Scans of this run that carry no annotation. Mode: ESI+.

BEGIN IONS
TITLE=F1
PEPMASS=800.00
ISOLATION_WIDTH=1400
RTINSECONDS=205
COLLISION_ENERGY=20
120.0941 50
166.1031 100
END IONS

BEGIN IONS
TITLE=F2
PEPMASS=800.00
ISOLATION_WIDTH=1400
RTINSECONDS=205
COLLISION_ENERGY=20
120.0928 38
166.1004 100
END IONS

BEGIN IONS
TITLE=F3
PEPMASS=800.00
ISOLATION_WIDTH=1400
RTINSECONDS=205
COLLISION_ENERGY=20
120.0928 100
120.1019 17
166.1018 98
END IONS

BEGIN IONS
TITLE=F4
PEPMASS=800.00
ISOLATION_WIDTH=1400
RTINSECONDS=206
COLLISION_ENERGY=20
120.0926 50
166.0992 100
END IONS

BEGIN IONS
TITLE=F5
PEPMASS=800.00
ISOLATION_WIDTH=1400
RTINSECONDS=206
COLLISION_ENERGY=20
120.0917 51
166.0995 100
END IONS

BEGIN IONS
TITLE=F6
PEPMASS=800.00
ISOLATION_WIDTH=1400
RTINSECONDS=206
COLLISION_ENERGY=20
120.0909 46
166.1014 100
END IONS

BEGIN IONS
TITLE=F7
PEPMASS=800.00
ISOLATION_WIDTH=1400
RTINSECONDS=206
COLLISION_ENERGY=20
120.0883 40
120.0939 60
166.1017 100
END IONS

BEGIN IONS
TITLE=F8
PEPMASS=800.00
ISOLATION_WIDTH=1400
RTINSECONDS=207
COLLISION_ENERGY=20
120.0931 62
166.1012 100
END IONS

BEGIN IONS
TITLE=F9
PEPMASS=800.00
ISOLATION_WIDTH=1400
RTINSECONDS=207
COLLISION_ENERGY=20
120.0920 61
166.1009 100
END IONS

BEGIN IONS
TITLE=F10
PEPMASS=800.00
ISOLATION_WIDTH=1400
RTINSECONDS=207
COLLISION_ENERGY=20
120.0923 100
166.1008 76
END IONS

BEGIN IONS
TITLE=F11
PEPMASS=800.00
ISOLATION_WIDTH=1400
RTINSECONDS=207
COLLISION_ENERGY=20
120.0924 65
166.1005 100
END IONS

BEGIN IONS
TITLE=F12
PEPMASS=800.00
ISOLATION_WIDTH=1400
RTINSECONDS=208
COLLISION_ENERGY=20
120.0930 51
166.1006 100
END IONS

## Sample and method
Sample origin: Centella asiatica
Mass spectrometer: Waters Synapt-XS
Extract: methanol
Method: HSS T3 C18 reversed phase, positive ESI, Synapt XS
Callus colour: purple
Material: callus
Treatment: white LED light
Sample: callus type: Centella purple callus
Project: Reprogramming the metabolome of Centella asiatica (L.) Urban callus: Profiling of newly synthesized cryptic anthocyanins triggered by LED light exposure
